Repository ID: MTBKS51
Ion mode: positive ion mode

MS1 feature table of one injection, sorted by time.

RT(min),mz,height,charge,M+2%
16.56,575.501,9.1e1,-,-
16.56,559.468,8.9e1,-,-
16.56,399.289,5.9e1,-,-
16.56,527.512,5.4e1,-,-
16.56,500.391,5.1e1,-,-
16.56,924.237,4.5e1,-,-
16.56,324.315,4.2e1,-,-
16.56,322.285,3.9e1,-,-
16.57,617.446,1.3e2,-,-
16.57,507.444,1.1e2,-,-
16.57,473.355,8.4e1,-,-
16.57,674.623,7.1e1,-,-
16.57,421.334,6.8e1,-,-
16.57,389.271,5.1e1,-,-
16.57,763.490,3.5e1,-,-
16.57,692.647,8.1e1,-,-
16.57,688.625,6.7e1,-,-
16.57,433.336,4.6e1,-,-
16.57,739.571,4.6e1,-,-
16.58,423.341,1.0e2,-,-
16.58,790.562,6.6e1,-,-
16.58,667.527,6.5e1,-,-
16.58,618.437,6.4e1,-,-
16.58,704.670,5.8e1,-,-
16.58,345.238,5.7e1,-,-
16.58,627.182,5.6e1,-,-
16.58,654.187,5.2e1,-,-
16.58,291.243,5.1e1,-,-
16.58,541.535,5.1e1,-,-
16.59,520.461,1.2e2,-,-
16.59,530.427,1.2e2,-,-
16.59,495.436,1.0e2,-,-
16.59,642.549,9.7e1,-,-
16.59,663.616,6.7e1,-,-
16.59,195.120,4.0e1,-,-
16.59,434.358,3.6e1,-,-
16.60,531.411,1.2e2,-,-
16.60,481.419,1.1e2,-,-
16.60,479.404,9.8e1,-,-
16.60,457.343,5.4e1,-,-
16.60,484.480,5.1e1,-,-
16.60,596.466,5.1e1,-,-
16.61,496.455,1.3e2,-,-
16.61,581.553,1.1e2,-,-
16.61,437.363,9.1e1,-,-
16.61,616.444,8.9e1,-,-
16.61,464.400,8.1e1,-,-
16.61,583.470,7.9e1,-,-
16.61,501.387,7.6e1,-,-
16.61,411.349,7.4e1,-,-
16.61,453.389,7.2e1,-,-
16.61,462.375,6.9e1,-,-
16.62,615.487,1.3e2,-,-
16.62,491.404,1.1e2,-,-
16.62,582.477,1.0e2,-,-
16.62,450.381,1.0e2,-,-
16.62,463.377,1.0e2,-,-
16.62,451.373,9.3e1,-,-
16.62,697.560,5.9e1,-,-
16.62,720.680,5.7e1,-,-
16.62,774.252,3.4e1,-,-
16.62,639.626,3.3e1,-,-
16.62,503.393,1.1e2,-,-
16.62,619.563,9.5e1,-,-
16.62,707.473,6.8e1,-,-
16.62,682.573,6.4e1,-,-
16.62,354.277,6.3e1,-,-
16.62,702.648,5.8e1,-,-
16.62,793.551,5.5e1,-,-
16.62,619.409,4.4e1,-,-
16.62,369.306,4.1e1,-,-
16.63,575.504,8.8e1,-,-
16.63,486.376,8.7e1,-,-
16.63,647.591,7.4e1,-,-
16.63,659.496,7.2e1,-,-
16.63,623.600,6.8e1,-,-
16.63,313.230,6.6e1,-,-
16.63,394.330,6.6e1,-,-
16.63,555.534,6.2e1,-,-
16.63,587.509,5.6e1,-,-
16.63,353.283,3.4e1,-,-
16.64,379.298,1.2e2,-,-
16.64,605.552,1.1e2,-,-
16.64,650.624,9.8e1,1,-
16.64,533.450,9.5e1,-,-
16.64,541.427,7.6e1,-,-
16.64,663.607,6.8e1,-,-
16.64,291.245,5.8e1,-,-
16.64,727.576,5.5e1,-,-
16.64,675.480,5.4e1,-,-
16.64,403.287,5.2e1,-,-
16.64,355.285,4.7e1,-,-
16.64,349.281,4.7e1,-,-
16.64,398.348,3.6e1,-,-
16.64,765.476,3.5e1,-,-
16.65,591.540,1.1e2,-,-
16.65,603.531,1.0e2,-,-
16.65,507.435,1.0e2,-,-
16.65,553.521,1.0e2,-,-
16.65,488.377,8.0e1,-,-
16.65,502.401,7.8e1,-,-
16.65,397.323,7.6e1,-,-
16.65,442.348,7.5e1,-,-
16.65,489.317,7.1e1,-,-
16.65,570.573,5.1e1,-,-
16.65,575.387,4.9e1,-,-
16.65,732.690,3.8e1,-,-
16.66,487.363,1.2e2,-,-
16.66,437.363,9.7e1,-,-
16.66,261.142,9.6e1,-,-
16.66,624.605,9.1e1,-,-
16.66,415.281,9.1e1,-,-
16.66,477.389,8.8e1,-,-
16.66,429.230,8.5e1,-,-
16.66,425.358,6.9e1,-,-
16.66,483.447,5.7e1,-,-
16.66,448.362,5.5e1,-,-
16.66,666.662,5.4e1,-,-
16.66,369.299,5.0e1,-,-
16.66,513.504,4.9e1,-,-
16.66,795.514,4.4e1,-,-
16.66,679.452,4.4e1,-,-
16.67,261.138,1.1e2,-,-
16.67,621.580,9.6e1,-,-
16.67,473.351,9.5e1,-,-
16.67,589.506,9.2e1,-,-
16.67,461.363,8.3e1,-,-
16.67,599.475,8.0e1,-,-
16.67,726.590,7.8e1,-,-
16.67,661.465,6.8e1,-,-
16.67,607.280,6.4e1,-,-
16.67,541.528,5.7e1,-,-
16.67,747.528,5.5e1,-,-
16.68,613.488,1.1e2,-,-
16.68,650.615,1.0e2,-,-
16.68,547.472,9.3e1,-,-
16.68,475.375,9.0e1,-,-
16.68,490.413,8.7e1,-,-
16.68,462.382,6.9e1,-,-
16.68,533.348,6.2e1,-,-
16.68,750.512,4.9e1,-,-
16.68,630.454,4.5e1,-,-
16.68,389.269,3.8e1,-,-
16.68,551.507,1.2e2,-,-
16.68,698.573,8.5e1,-,-
16.68,783.541,8.3e1,-,-
16.68,583.565,6.7e1,-,-
16.68,707.464,5.4e1,-,-
16.68,567.423,5.1e1,-,-
16.68,433.340,4.7e1,-,-
16.68,368.294,4.6e1,-,-
16.68,898.713,3.9e1,-,-
16.69,335.269,1.3e2,-,-
16.69,549.496,1.0e2,-,-
16.69,479.403,8.9e1,-,-
16.69,712.583,7.2e1,-,-
16.69,555.433,7.0e1,-,-
16.69,661.593,6.7e1,-,-
16.69,397.319,6.5e1,-,-
16.69,555.546,6.1e1,-,-
16.70,543.417,9.8e1,-,-
16.70,423.344,8.3e1,-,-
16.70,372.311,6.4e1,-,-
16.70,597.583,6.1e1,-,-
16.70,638.633,6.1e1,-,-
16.70,217.100,5.7e1,-,-
16.70,354.282,5.6e1,-,-
16.70,555.426,5.1e1,-,-
16.70,621.392,4.3e1,-,-
16.70,584.587,3.7e1,-,-
16.71,468.375,1.4e2,-,-
16.71,465.385,9.5e1,-,-
16.71,466.406,9.4e1,-,-
16.71,559.457,8.8e1,-,-
16.71,616.433,8.6e1,-,-
16.71,533.461,8.2e1,-,-
16.71,417.293,5.4e1,-,-
16.71,407.322,4.8e1,-,-
16.71,722.588,4.7e1,-,-
16.72,569.454,9.8e1,-,-
16.72,455.374,9.3e1,-,-
16.72,443.321,9.1e1,-,-
16.72,698.591,8.2e1,-,-
16.72,102.085,6.9e1,-,-
16.72,569.564,5.8e1,-,-
16.72,497.463,5.6e1,-,-
16.72,484.468,5.3e1,-,-
16.72,429.308,5.2e1,-,-
16.72,442.351,5.0e1,-,-
16.72,513.497,4.1e1,-,-
16.73,610.588,1.2e2,-,-
16.73,557.437,1.0e2,-,-
16.73,539.501,1.0e2,-,-
16.73,464.405,7.1e1,-,-
16.73,674.494,5.8e1,-,-
16.73,637.513,4.8e1,-,-
16.73,215.120,3.4e1,-,-
16.73,596.571,1.4e2,-,-
16.73,702.511,1.2e2,-,-
16.73,492.430,1.1e2,-,-
